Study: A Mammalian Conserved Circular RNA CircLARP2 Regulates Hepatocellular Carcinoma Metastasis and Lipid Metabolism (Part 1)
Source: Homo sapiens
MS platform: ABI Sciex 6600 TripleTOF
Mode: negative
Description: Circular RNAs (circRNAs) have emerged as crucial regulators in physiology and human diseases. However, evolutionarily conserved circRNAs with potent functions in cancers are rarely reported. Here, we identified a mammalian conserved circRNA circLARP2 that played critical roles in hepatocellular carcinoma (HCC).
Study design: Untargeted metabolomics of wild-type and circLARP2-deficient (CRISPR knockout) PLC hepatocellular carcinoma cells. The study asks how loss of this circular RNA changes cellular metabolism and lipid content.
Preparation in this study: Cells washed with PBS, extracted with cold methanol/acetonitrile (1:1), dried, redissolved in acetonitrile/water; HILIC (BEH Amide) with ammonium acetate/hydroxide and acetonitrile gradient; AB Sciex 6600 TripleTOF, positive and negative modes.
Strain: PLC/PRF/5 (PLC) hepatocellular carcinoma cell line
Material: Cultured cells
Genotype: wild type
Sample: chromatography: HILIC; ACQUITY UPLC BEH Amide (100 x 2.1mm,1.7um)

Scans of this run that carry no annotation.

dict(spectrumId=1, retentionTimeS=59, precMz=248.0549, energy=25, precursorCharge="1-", data=[(112.985, 4), (118.051, 5), (146.961, 7), (163.040, 3), (164.072, 3), (180.067, 100), (202.004, 25), (202.048, 27), (203.984, 3), (216.051, 4)])

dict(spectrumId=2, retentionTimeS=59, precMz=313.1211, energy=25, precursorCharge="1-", data=[(81.913, 12), (89.024, 14), (92.927, 67), (102.956, 42), (121.909, 13), (122.968, 12), (254.107, 36), (269.130, 16), (313.121, 100)])

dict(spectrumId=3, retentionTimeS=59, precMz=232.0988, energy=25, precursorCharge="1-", data=[(99.925, 6), (115.920, 4), (164.038, 22), (164.072, 36), (164.928, 5), (168.082, 19), (172.040, 100), (187.941, 7), (215.102, 8)])

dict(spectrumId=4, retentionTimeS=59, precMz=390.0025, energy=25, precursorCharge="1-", data=[(89.024, 39), (102.956, 46), (118.050, 29), (186.039, 100), (239.084, 28), (301.951, 54), (302.101, 27), (363.425, 28)])

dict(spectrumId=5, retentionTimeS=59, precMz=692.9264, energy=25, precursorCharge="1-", data=[(79.071, 46), (89.024, 67), (103.140, 45), (137.001, 52), (157.012, 98), (174.956, 53), (193.122, 49), (201.037, 74), (214.781, 70), (214.800, 100), (295.941, 48), (297.719, 46)])

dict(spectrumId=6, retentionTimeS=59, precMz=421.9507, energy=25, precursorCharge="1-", data=[(93.114, 26), (118.051, 42), (186.039, 100), (279.768, 32), (327.055, 29)])

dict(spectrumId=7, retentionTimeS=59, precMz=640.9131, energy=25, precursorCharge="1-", data=[(112.985, 41), (117.914, 31), (157.012, 51), (201.038, 51), (213.859, 100), (476.320, 32)])

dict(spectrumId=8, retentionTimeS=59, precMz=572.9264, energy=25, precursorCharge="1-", data=[(76.885, 36), (89.023, 49), (93.881, 34), (128.136, 34), (135.868, 39), (157.012, 100), (201.038, 76), (341.079, 45), (453.800, 43)])

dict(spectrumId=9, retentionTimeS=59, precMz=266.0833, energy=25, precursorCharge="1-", data=[(85.922, 3), (89.024, 5), (101.024, 6), (112.985, 9), (113.989, 4), (115.020, 19), (119.035, 14), (131.037, 7), (134.046, 6), (154.062, 27), (165.979, 100), (166.017, 3), (167.974, 11), (216.086, 5), (266.084, 55)])

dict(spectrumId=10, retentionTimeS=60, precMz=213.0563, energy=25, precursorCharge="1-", data=[(93.034, 20), (123.156, 2), (128.959, 6), (139.969, 2), (169.066, 11), (170.107, 2), (196.204, 2), (213.056, 100)])

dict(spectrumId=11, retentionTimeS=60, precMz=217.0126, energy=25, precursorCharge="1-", data=[(80.111, 3), (89.024, 100), (91.985, 3), (105.019, 23), (140.905, 3), (146.961, 6), (148.980, 6), (175.066, 11)])

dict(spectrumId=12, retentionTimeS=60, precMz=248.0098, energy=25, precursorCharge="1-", data=[(83.034, 3), (92.935, 3), (113.036, 3), (118.050, 7), (139.989, 3), (146.961, 14), (164.072, 4), (166.960, 3), (180.067, 100), (202.004, 42), (202.049, 19), (216.179, 6), (248.010, 10)])

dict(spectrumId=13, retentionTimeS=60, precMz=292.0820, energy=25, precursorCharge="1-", data=[(89.024, 100), (114.988, 18), (145.857, 19), (180.067, 62), (202.004, 24), (217.914, 21), (220.015, 18), (226.879, 19), (246.032, 36), (248.011, 31), (252.876, 23), (285.197, 19)])

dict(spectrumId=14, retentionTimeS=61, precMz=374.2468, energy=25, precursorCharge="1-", data=[(102.956, 1), (374.246, 100)])

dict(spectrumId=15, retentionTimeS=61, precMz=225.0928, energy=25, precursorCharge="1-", data=[(89.024, 11), (93.034, 1), (108.021, 1), (112.985, 4), (113.024, 1), (126.904, 1), (131.012, 4), (157.012, 5), (179.056, 1), (181.065, 1), (225.093, 100)])

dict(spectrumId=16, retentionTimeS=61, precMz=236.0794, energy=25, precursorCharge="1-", data=[(79.020, 1), (79.939, 38), (85.954, 1), (87.924, 2), (94.925, 1), (103.920, 5), (104.928, 1), (132.048, 26), (146.938, 2), (168.027, 5), (170.885, 1), (188.112, 13), (190.929, 1), (192.053, 1), (204.106, 2), (208.006, 1), (236.079, 100)])

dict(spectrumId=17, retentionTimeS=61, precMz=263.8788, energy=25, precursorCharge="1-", data=[(123.998, 2), (165.979, 61), (180.067, 15), (218.023, 4), (263.879, 100)])

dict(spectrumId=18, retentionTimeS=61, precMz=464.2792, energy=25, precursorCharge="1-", data=[(89.024, 100), (102.956, 6), (112.877, 3), (112.986, 4), (174.956, 5)])

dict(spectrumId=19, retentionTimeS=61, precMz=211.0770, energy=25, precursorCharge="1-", data=[(89.023, 3), (126.905, 2), (138.929, 3), (154.063, 3), (164.944, 4), (182.955, 17), (211.076, 100)])

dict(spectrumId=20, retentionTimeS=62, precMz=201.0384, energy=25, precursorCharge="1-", data=[(89.024, 100), (112.939, 1), (118.050, 1), (201.038, 9)])

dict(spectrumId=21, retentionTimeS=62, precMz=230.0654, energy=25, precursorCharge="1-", data=[(89.024, 36), (118.050, 100), (135.911, 2), (143.128, 2), (186.039, 3), (230.068, 17)])

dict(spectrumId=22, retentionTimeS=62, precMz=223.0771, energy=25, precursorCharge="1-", data=[(89.024, 2), (119.893, 2), (126.905, 2), (154.898, 6), (155.066, 3), (162.930, 2), (170.106, 2), (176.971, 3), (180.959, 4), (195.083, 3), (223.077, 100)])

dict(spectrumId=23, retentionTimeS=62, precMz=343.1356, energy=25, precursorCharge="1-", data=[(89.023, 9), (93.034, 7), (94.924, 5), (119.050, 13), (135.045, 100), (146.983, 10), (151.828, 4), (159.945, 4), (174.956, 12), (223.077, 44), (343.134, 38)])

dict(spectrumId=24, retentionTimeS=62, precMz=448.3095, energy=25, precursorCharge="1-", data=[(78.145, 5), (221.844, 5), (434.043, 5), (448.309, 100)])

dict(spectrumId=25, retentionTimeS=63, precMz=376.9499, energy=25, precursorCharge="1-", data=[(89.023, 35), (104.953, 25), (111.912, 7), (112.985, 22), (157.012, 100), (174.955, 7), (265.148, 45), (361.253, 8)])

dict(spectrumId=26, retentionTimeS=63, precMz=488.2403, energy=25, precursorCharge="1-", data=[(80.904, 7), (104.587, 6), (112.985, 100), (186.409, 7), (260.413, 7)])

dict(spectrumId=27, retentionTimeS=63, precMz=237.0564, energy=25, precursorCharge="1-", data=[(79.939, 92), (80.938, 15), (94.924, 17), (132.048, 25), (133.052, 40), (189.115, 23), (191.108, 11), (193.065, 8), (219.082, 44), (237.056, 100)])

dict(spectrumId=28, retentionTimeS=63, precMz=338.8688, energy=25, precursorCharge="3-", data=[(102.956, 100), (112.985, 35), (115.550, 16), (115.559, 13), (175.529, 13), (214.734, 29), (224.990, 21), (237.550, 13), (240.228, 14), (254.927, 18), (265.150, 18), (265.264, 15), (271.070, 19), (310.919, 18), (680.356, 16), (750.609, 16)])

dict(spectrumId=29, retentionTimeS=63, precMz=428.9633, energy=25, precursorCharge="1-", data=[(89.024, 9), (93.034, 28), (157.012, 53), (208.953, 21), (218.982, 13), (271.078, 72), (272.086, 100), (349.710, 9), (377.416, 9), (417.752, 9)])

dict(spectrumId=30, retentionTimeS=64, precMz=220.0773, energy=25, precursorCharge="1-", data=[(89.024, 9), (90.027, 14), (104.111, 7), (173.980, 19), (191.991, 19), (220.077, 100)])
